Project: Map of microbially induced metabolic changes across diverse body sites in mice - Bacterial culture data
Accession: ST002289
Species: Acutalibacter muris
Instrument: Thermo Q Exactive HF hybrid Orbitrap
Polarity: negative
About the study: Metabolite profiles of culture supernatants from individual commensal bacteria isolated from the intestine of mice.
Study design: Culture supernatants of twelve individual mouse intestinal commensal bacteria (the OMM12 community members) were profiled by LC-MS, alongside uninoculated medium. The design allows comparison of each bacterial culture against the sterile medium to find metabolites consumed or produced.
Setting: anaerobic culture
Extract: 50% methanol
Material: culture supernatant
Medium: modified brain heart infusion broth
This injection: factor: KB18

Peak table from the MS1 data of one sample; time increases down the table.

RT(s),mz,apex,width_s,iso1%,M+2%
496,302.134,8.2e4,6,13,-
496,172.867,7.4e4,5,-,-
496,132.867,7.2e4,6,-,-
496,134.864,4.9e4,7,-,-
496,188.932,3.5e4,4,-,-
496,257.074,2.6e4,4,-,-
496,182.896,2.4e4,6,-,-
496,189.931,1.8e4,41,-,-
496,502.773,1.8e4,3,62,-
496,740.321,1.7e4,4,36,-
496,248.959,1.6e4,8,-,-
496,326.902,1.3e4,10,-,-
496,171.077,2.3e4,5,-,-
496,420.197,2.2e4,5,-,-
496,477.281,2.2e4,4,-,-
496,299.918,1.9e4,10,-,-
496,181.071,1.2e4,30,-,-
497,323.027,6.7e4,4,-,-
497,332.145,5.1e4,6,16,-
497,331.161,3.4e4,6,18,-
497,569.291,3.4e4,3,-,-
497,167.996,1.3e4,4,-,-
497,312.116,1.2e4,3,-,-
497,663.298,1.1e4,6,-,-
498,511.265,2.6e4,3,-,-
498,263.069,2.4e4,4,-,-
498,573.265,1.8e4,6,-,-
499,187.941,1.1e5,4,-,-
499,180.899,9.9e4,9,-,-
499,559.271,7.5e4,3,-,-
499,136.909,7.0e4,9,-,-
499,258.914,4.7e4,8,-,-
499,164.835,4.4e4,9,-,-
499,92.920,3.8e4,4,-,-
499,232.931,3.6e4,8,-,-
499,380.229,3.0e4,6,25,-
499,349.865,2.9e4,10,-,-
499,390.868,2.7e4,4,-,-
499,338.857,2.5e4,4,-,-
499,326.828,2.3e4,10,57,-
499,138.906,2.2e4,14,-,-
499,191.931,2.1e4,8,-,-
499,362.874,2.1e4,6,-,-
499,317.019,1.8e4,4,-,-
499,334.862,1.7e4,7,-,-
499,404.844,1.5e4,10,-,-
499,130.874,1.3e4,9,-,-
499,482.787,1.2e4,9,-,-
499,405.205,1.2e4,4,-,-
499,308.862,1.1e4,9,-,-
499,339.836,1.1e4,9,-,-
499,245.970,1.0e5,2,-,-
499,301.150,6.0e4,3,-,-
499,236.014,4.3e4,4,-,-
499,514.249,4.2e4,3,-,-
499,560.255,4.2e4,3,-,-
499,406.181,3.8e4,4,17,-
499,484.239,3.4e4,6,27,-
499,165.018,3.1e4,3,-,-
499,309.108,2.9e4,2,-,-
499,171.910,2.9e4,2,-,-
499,61.988,2.1e4,8,-,-
499,259.129,1.7e4,3,-,-
499,417.197,1.7e4,4,-,-
499,405.197,1.6e4,4,-,-
499,296.064,1.6e4,15,-,-
499,407.165,1.5e4,3,-,-
499,230.006,1.4e4,2,-,-
499,196.901,1.4e4,5,-,-
499,340.197,1.2e4,4,-,-
499,177.022,1.1e4,4,-,-
499,361.171,1.1e4,4,-,-
499,573.286,1.1e4,4,-,-
499,470.223,1.1e4,4,-,-
500,543.276,9.0e4,3,24,-
500,685.315,8.8e4,3,73,-
500,290.134,7.9e4,3,-,-
500,475.202,7.3e4,3,-,-
500,373.171,4.7e4,5,21,-
500,360.140,4.7e4,4,-,-
500,244.986,4.7e4,3,-,-
500,463.148,4.5e4,2,-,-
500,194.905,4.5e4,4,-,-
500,188.103,3.5e4,2,-,-
500,88.040,3.4e4,3,-,-
500,274.140,2.5e4,3,-,-
500,371.192,2.4e4,4,-,-
500,489.200,1.8e4,3,-,-
500,500.234,1.8e4,4,-,-
500,501.229,1.6e4,4,-,-
500,445.192,1.4e4,7,-,-
500,101.072,1.3e4,3,-,-
500,458.224,1.2e4,3,-,-
501,202.082,3.6e4,2,-,-
501,502.213,3.4e4,3,-,-
501,213.048,3.3e4,3,-,-
501,365.155,1.5e4,3,-,-
501,457.192,1.1e4,5,-,-
501,272.124,1.1e4,5,-,-
502,201.087,1.1e5,3,-,-
